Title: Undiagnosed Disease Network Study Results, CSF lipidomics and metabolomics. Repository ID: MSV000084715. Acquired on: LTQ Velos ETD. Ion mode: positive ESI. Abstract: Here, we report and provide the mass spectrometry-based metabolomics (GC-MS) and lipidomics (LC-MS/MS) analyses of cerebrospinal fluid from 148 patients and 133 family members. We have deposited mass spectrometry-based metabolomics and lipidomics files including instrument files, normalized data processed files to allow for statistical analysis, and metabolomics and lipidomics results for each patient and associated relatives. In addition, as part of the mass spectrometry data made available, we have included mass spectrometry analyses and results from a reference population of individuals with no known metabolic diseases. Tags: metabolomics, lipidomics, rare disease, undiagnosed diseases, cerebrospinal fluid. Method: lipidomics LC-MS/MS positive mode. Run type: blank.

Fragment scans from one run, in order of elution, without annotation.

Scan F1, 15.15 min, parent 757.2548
177.1964	9
255.2509	18
325.3376	12
365.1016	10
430.0115	13
445.3052	16
461.3438	12
469.2755	11
557.0357	13
572.3143	12
585.2332	9
595.4176	10
598.0477	14
599.1415	16
614.6629	11
625.7214	10
670.0852	18
671.9699	39
672.7334	26
675.3660	14
692.2566	11
694.1062	13
694.8707	24
695.4919	13
697.0968	100
699.0063	40
699.8858	36
700.5552	15
713.1912	9
715.7258	28
721.4369	20
725.5135	22
730.9637	9
731.9584	24
738.2875	31
739.3496	46

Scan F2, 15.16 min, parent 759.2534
223.1358	9
281.9615	10
315.0090	29
430.3532	13
439.4464	17
465.4023	10
503.0972	11
504.2043	15
527.1931	7
547.4006	11
557.1396	9
570.2224	10
599.2687	9
616.5565	11
642.6751	15
645.1345	10
662.1305	11
673.8632	100
675.3042	37
678.2504	30
691.1083	9
696.9865	12
697.8051	14
698.7531	19
699.4434	35
701.4822	44
714.9335	28
716.8025	13
721.3539	22
722.8760	11
723.8963	10
732.9168	8
734.4396	32
740.9112	36
741.7636	23
742.6542	16

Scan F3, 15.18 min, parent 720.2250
149.0449	14
164.1490	6
223.0662	11
225.0538	9
237.0793	69
238.0799	28
239.0758	47
240.0765	12
266.9985	7
267.9964	8
268.9974	11
269.9958	6
281.0502	17
282.0518	18
283.0483	27
284.0462	9
285.0109	7
287.0067	19
301.0593	10
302.0587	7
341.0179	16
342.0172	21
343.0147	63
344.0149	21
345.0134	25
355.0690	27
356.0697	41
357.0680	100
358.0677	50
359.0643	39
360.0264	11
361.0252	30
362.0276	13
363.0215	11
431.0881	13
433.0854	9

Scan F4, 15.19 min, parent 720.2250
223.0618	2
225.1280	3
281.0571	2
282.0681	2
283.0150	3
297.0369	2
298.1509	2
299.0552	4
301.1444	2
355.0060	2
356.1135	3
357.0370	9
358.0621	4
359.0756	4
371.1682	3
372.1699	4
373.0931	11
374.0981	4
375.0410	5
429.0682	5
430.1360	8
431.0933	31
432.0924	17
433.0667	23
445.1016	3
446.0856	4
447.0672	18
448.1505	11
449.0766	15
521.2523	3
523.1615	5
653.9633	2
655.0613	12
669.0698	3
671.0140	100
685.1396	46

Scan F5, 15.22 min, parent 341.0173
95.0071	1
111.0844	1
147.1236	2
197.1087	1
243.1588	3
266.2581	1
267.1457	3
272.1053	2
279.1053	1
281.2666	4
285.2005	4
295.2113	3
298.0180	3
299.2685	5
323.3163	5
324.9870	100
325.9430	78
326.8761	12

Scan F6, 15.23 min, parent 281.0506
105.0347	9
135.0627	24
139.1576	5
147.1201	8
149.0738	15
150.1389	46
151.1495	22
153.1318	2
155.0297	10
166.1502	13
168.0330	4
169.1877	22
185.8120	8
194.2197	6
195.2523	4
197.1429	12
205.1351	20
207.1711	100
209.0247	7
221.1555	20
222.2181	7
223.1266	9
237.8556	6
240.8570	17
245.2332	80
249.3127	4
251.7924	3
255.0433	15
255.8567	11
262.2578	16
265.1464	7
267.1465	31

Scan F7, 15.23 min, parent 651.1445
94.0757	2
147.0656	34
149.0449	62
167.0563	4
180.1299	2
187.1657	2
196.0265	2
207.0321	12
207.8599	2
213.9126	2
221.0842	100
225.0430	18
239.0948	25
266.9987	9
273.8645	2
281.0513	24
285.0092	14
299.0629	8
324.9842	3
341.0176	34
355.0703	28
359.0276	18
400.9848	64
404.2604	3
406.3045	2
415.0384	3
418.9953	11
420.3137	2
448.6706	3
475.0033	30
545.3622	2

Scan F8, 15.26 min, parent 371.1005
91.0571	2
111.0436	1
149.0451	7
151.8564	1
154.1687	1
161.0571	1
167.0553	1
266.9988	87
268.9790	2
273.7817	1
281.0512	13
285.0094	100
299.0624	5
329.0302	1
339.0392	4
340.9995	1
355.0699	95

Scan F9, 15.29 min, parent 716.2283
147.0656	5
149.0443	8
163.0605	2
206.9848	1
207.0337	3
221.0846	5
223.0638	14
225.0428	6
237.0791	61
250.9571	1
266.9987	16
281.0508	29
285.0097	19
297.0830	2
299.0619	13
311.0989	4
324.9854	2
341.0176	50
355.0700	100
359.0281	29
371.0995	5
415.0341	2
429.0884	16
458.4360	1
524.7913	1
631.9373	1
694.0152	1

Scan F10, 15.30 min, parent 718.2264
144.0899	6
149.0445	23
221.0857	8
223.0638	25
225.0553	8
237.0793	92
238.0806	36
239.0759	27
266.9987	13
268.9966	12
269.0391	6
277.8432	6
281.0513	41
282.0529	13
283.0486	19
285.0095	24
286.0119	8
287.0079	17
290.9576	6
299.0610	19
300.0632	8
301.0590	11
341.0175	59
342.0174	24
343.0154	49
355.0706	91
356.0697	60
357.0673	100
359.0298	29
360.0296	12
361.0266	26
429.0852	10
430.0912	6
431.0848	21
545.7057	6
593.1548	6

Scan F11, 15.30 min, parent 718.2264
223.1413	3
224.2097	1
281.0230	2
283.0433	1
297.1450	4
298.0601	3
299.1181	3
340.9783	1
355.1335	6
356.1608	5
357.0844	9
371.1927	8
372.0995	5
373.1070	11
429.0632	18
430.0876	17
431.0592	44
445.0912	12
446.0730	10
447.0947	28
520.5140	1
521.2238	3
652.1938	1
653.1808	12
666.9763	2
667.9431	8
669.1084	100
681.5273	1
683.1664	43

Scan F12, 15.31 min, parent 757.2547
280.1865	21
310.8354	15
326.0880	26
414.2256	11
443.1091	11
456.0486	17
487.0519	27
511.4371	13
595.1310	16
599.9941	9
600.6906	10
609.5564	15
611.6241	16
614.0446	14
622.0779	5
624.3229	15
651.1643	13
668.7394	9
672.0419	10
672.7864	28
697.4695	33
698.9476	33
712.7222	29
730.5851	17
736.2233	100
739.4872	7

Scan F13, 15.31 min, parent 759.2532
281.1427	19
315.2737	11
427.7462	19
428.9960	11
431.2340	19
503.2079	100
557.2497	24
585.2654	34
615.4604	16
617.6717	26
653.3825	29
674.5648	31
677.1518	16
700.9871	7
724.3485	29
740.6851	82
741.3486	8

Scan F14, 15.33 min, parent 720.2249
225.0540	4
281.0521	3
282.1380	2
283.0361	4
284.1375	2
299.0795	5
300.0688	3
355.0551	5
356.1236	4
357.1035	12
358.0266	5
359.0897	5
371.1428	4
372.0334	4
373.0728	12
374.0828	3
375.1008	5
429.1206	7
430.0681	9
431.0547	36
432.0629	20
433.0193	27
445.1768	3
446.2389	7
447.1185	22
448.1248	8
449.0979	16
521.3301	3
523.1970	5
654.2366	4
655.1600	11
668.4905	2
669.4216	8
670.4710	24
671.1554	100
685.1110	66

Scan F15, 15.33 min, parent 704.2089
147.0657	2
149.0448	5
207.0322	5
223.0636	32
225.0440	10
266.9990	17
281.0511	34
285.0095	20
297.0827	3
299.0615	16
341.0175	31
355.0700	100
359.0284	14
371.1011	5
429.0884	8

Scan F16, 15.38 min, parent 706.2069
149.0445	9
207.0327	10
223.0635	42
224.0633	10
225.0566	18
226.0437	3
227.0392	3
255.8180	3
266.9999	17
268.0017	7
268.9958	11
277.9703	3
281.0509	36
282.0516	11
283.0482	26
285.0091	24
286.0098	8
287.0067	16
291.9094	3
299.0622	18
300.0610	6
301.0583	12
341.0171	23
342.0179	13
343.0151	28
355.0699	78
356.0703	48
357.0674	100
359.0293	11
360.0297	8
361.0255	12
371.1027	4
373.1006	4
429.0872	5
430.0896	4
431.0867	7

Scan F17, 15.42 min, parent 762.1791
147.0657	16
149.0449	33
167.0556	2
207.0325	1
221.0843	13
225.0433	2
239.0954	2
281.0512	5
285.0090	1
299.0620	2
326.9655	1
341.0175	1
355.0694	1
400.9847	13
415.0385	2
418.9947	2
460.9514	23
475.0051	1
534.9700	100
549.0233	2

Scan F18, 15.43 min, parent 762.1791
622.9883	7
639.0144	7
655.0087	42
655.7463	1
697.0342	3
710.2679	1
711.0784	13
726.9944	21
729.0812	2
742.6179	1
744.2062	24
745.1127	100
746.2956	2

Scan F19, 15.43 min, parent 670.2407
111.1450	3
149.0452	6
175.9283	4
193.0227	4
202.7652	3
221.0849	12
223.0628	9
266.9989	13
281.0510	25
283.2650	6
285.0102	11
299.0614	8
341.0166	14
349.4182	5
355.0699	100
359.0291	6
369.8356	3
415.0394	5
445.2487	5
550.3588	4
558.4248	4
579.9489	4
656.7863	4
658.5985	4

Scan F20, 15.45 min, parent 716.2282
91.0741	2
118.8689	2
147.0659	5
149.0452	8
163.0602	4
170.1960	2
170.9534	2
186.2180	2
207.0332	3
221.0849	5
223.0638	13
225.0431	8
229.0069	2
237.0793	65
266.9987	18
271.3006	2
281.0511	29
285.0100	20
299.0611	14
307.7014	2
311.1002	3
313.2097	2
341.0178	49
355.0700	100
359.0281	26
371.1014	5
415.0270	2
429.0884	14
623.7808	2
644.5455	2
676.5225	2

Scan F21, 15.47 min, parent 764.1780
95.8947	3
99.9332	4
114.9376	4
140.1056	4
147.0657	17
149.0447	36
221.0841	10
275.7859	4
306.8820	4
308.0013	4
354.9682	4
402.9801	8
444.3746	4
460.9485	9
461.9571	9
462.9503	20
534.9695	25
535.9713	26
536.9686	100
643.0820	4
643.1564	3
655.9744	4
716.2579	5
746.3818	4

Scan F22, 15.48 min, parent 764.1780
625.0443	5
641.1395	5
655.1230	2
656.1976	6
657.1042	25
658.0832	1
678.9948	2
699.1400	3
713.0894	12
728.5070	5
729.2269	13
731.2029	2
745.4220	6
747.0175	100
747.7153	5

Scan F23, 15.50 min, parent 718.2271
281.1839	4
297.0218	5
299.0453	4
355.0916	15
356.0548	6
357.0727	7
371.1101	19
372.0579	6
373.1214	19
428.9805	29
430.1740	20
431.1009	50
445.0311	18
446.0399	15
447.0771	41
469.3982	14
470.2576	4
519.1320	3
521.1116	9
632.8403	9
633.9569	6
653.1636	15
657.9921	9
659.0417	9
660.2412	8
666.9876	5
668.4650	37
669.1241	100
674.1581	4
674.9208	4
680.2007	4
683.0023	57
699.7657	7
700.5062	13
701.5344	5
709.7903	5

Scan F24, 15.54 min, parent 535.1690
184.9798	2
221.1018	2
237.9778	2
280.9182	1
307.1446	1
356.2158	3
357.6584	1
371.2610	2
391.2786	1
398.6691	1
414.9387	4
417.4579	3
449.7916	4
450.9419	4
466.9314	4
469.3632	2
475.2201	4
476.0009	2
476.8804	4
477.5331	2
489.5244	2
490.7345	4
491.5732	4
499.0325	5
500.4648	5
503.1915	4
512.7527	2
515.5223	1
517.1096	100
518.2073	29
518.9164	2
520.2341	1
526.7410	5

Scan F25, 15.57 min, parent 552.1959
233.1699	3
261.1884	2
314.2437	2
349.0896	2
352.2520	2
367.8323	2
377.1768	4
407.1491	3
417.1497	2
420.1928	2
433.9640	2
451.1027	2
464.1017	2
467.0466	12
467.8451	2
470.3190	26
489.1837	2
490.2937	3
491.3475	2
492.2059	4
493.1208	8
494.2379	8
495.2312	10
496.3062	5
502.9854	9
505.6758	2
509.0772	3
516.0259	4
517.3884	6
520.2406	2
532.1424	2
534.2856	23
535.1743	100
536.2461	8
542.4627	6
544.5416	3

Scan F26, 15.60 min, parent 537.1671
122.9991	5
210.9537	5
224.1935	2
234.2670	6
253.2750	2
269.1229	4
270.9841	3
298.2345	2
299.2334	6
306.2866	2
331.3156	2
353.3597	2
364.3265	3
365.1873	3
425.1827	6
432.7853	3
451.8840	5
452.8809	6
455.0909	4
474.5712	4
477.1043	12
478.0346	2
479.3346	17
491.9513	4
492.8017	5
493.8710	2
494.9715	2
495.6048	9
498.8960	5
502.6127	2
504.0939	9
505.1387	4
511.6171	2
519.1387	100
520.1606	34
528.6638	13

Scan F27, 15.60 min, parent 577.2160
92.9049	6
95.0849	12
110.1424	6
114.9668	5
141.8197	6
147.0660	19
149.0451	41
205.0053	6
207.0328	13
208.1736	6
216.9773	6
221.0842	100
225.0428	25
239.0953	24
260.1162	6
281.0499	18
326.9652	14
341.0177	49
344.9760	10
355.0694	27
359.0285	19
359.3440	7
417.8533	6
520.3298	9
553.8113	7
572.6966	5

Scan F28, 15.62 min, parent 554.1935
107.9258	15
182.1730	12
315.3138	13
371.9154	15
428.0533	14
469.3281	100
479.7069	12
496.4363	13
504.9709	13
517.7557	11

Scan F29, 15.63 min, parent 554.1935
313.2429	2
360.2511	1
438.2141	1
469.2684	100
469.9498	3
473.1146	2
479.3315	1
494.1672	7
495.4436	6
496.2025	4
518.6301	3
519.4598	2
529.2647	1
534.7549	1
536.3274	11
537.4026	26
542.4297	2

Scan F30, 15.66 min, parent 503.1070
128.9540	1
133.0863	2
147.0657	47
149.0450	94
167.0554	7
221.0844	28
225.0437	2
239.0945	5
251.0428	2
281.0512	100
291.2316	1
299.0620	48
324.9864	2
326.9661	48
336.2447	1
341.0177	24
344.9768	40
359.0289	12
385.1852	2
399.0066	2
415.0370	59

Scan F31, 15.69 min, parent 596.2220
237.0535	24
251.0200	5
311.0597	3
355.0499	1
371.0244	6
385.1211	1
519.0463	1
533.0420	100
547.0401	10
579.2816	1

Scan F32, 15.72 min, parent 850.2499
121.0260	2
147.0649	5
149.0448	9
174.7843	2
221.0837	6
223.0636	15
225.0426	9
239.2343	2
266.9988	17
281.0512	27
285.0096	24
297.0817	3
299.0621	14
341.0177	34
355.0700	100
359.0286	20
371.1013	6
415.0376	4
429.0893	10

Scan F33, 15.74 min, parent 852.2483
223.0830	2
266.9093	2
269.0472	1
281.0103	6
282.1443	2
283.0334	2
299.1405	2
341.0686	3
343.0554	2
355.0422	26
356.0480	15
357.0929	20
371.0856	7
372.1183	4
373.1094	9
429.0529	8
430.1362	4
431.0760	5
445.0773	10
446.1470	5
447.0931	11
503.0319	4
504.0884	4
505.1328	10
519.2363	2
520.2035	2
521.2094	2
577.1722	4
578.2538	2
579.1724	9
595.2151	3
801.1801	3
814.9435	3
815.7242	5
816.5905	27
817.2170	100

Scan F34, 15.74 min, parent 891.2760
283.8506	20
341.0112	66
354.9213	16
370.1660	9
444.9210	42
447.3525	24
469.6830	12
504.5618	23
667.1462	20
669.0144	12
677.5349	11
686.6976	34
691.0343	17
691.6382	70
717.5549	18
721.4530	27
747.5182	22
748.6401	29
761.6198	51
775.4540	11
789.0582	90
790.6309	34
795.2418	32
806.2751	30
828.9519	20
833.7221	9
835.0021	50
857.6854	49
873.3713	100
876.2070	17

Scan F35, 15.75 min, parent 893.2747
375.2451	61
445.2803	27
449.1179	86
511.1984	12
541.1492	100
632.3436	32
643.4335	32
709.0682	22
809.0364	48
830.7584	6
835.1870	73
858.3770	45
875.0940	36
875.8983	22
880.6467	24

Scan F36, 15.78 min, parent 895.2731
214.2517	12
313.0039	4
435.0025	34
449.1182	68
451.1788	100
541.1766	36
542.3113	20
543.2817	10
557.1221	22
577.3256	4
716.5226	9
723.6893	9
801.3764	12
810.4587	30
832.5444	6
850.9105	16
852.1595	14
853.1639	7
855.6012	12
860.5199	32
863.2903	18
865.3682	8
868.4648	5
877.3925	22
878.1982	38
879.3184	24
880.3388	21

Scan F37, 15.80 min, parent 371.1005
91.0572	1
149.0450	7
167.0554	2
223.0628	1
266.9987	90
268.9786	3
281.0507	11
285.0094	100
296.0518	1
299.0618	6
339.0369	4
352.2158	1
355.0699	88

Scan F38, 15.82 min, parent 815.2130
224.9982	5
251.1477	5
265.0648	3
267.0071	10
281.1730	1
295.2351	7
298.9493	4
344.1733	3
355.0861	100
356.9180	3
359.0869	2
429.1133	17
469.3371	16
485.2454	3
503.2221	30
576.8988	5
598.9442	4
601.1112	7
674.5680	5
698.8965	2
724.3431	5
730.3201	13
733.2090	8
753.3889	9
754.6753	6
757.0519	22
757.8673	5
779.2204	6
787.3235	13
796.6478	16
797.6657	22
799.1100	12

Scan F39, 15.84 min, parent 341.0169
97.0780	2
281.0933	3
298.9518	4
305.2757	1
323.2260	1
324.9413	100
325.9445	33
327.0829	6
329.6977	1

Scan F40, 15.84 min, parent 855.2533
357.0569	1
358.0946	1
359.0007	1
820.1931	1
821.1198	4
855.2613	100
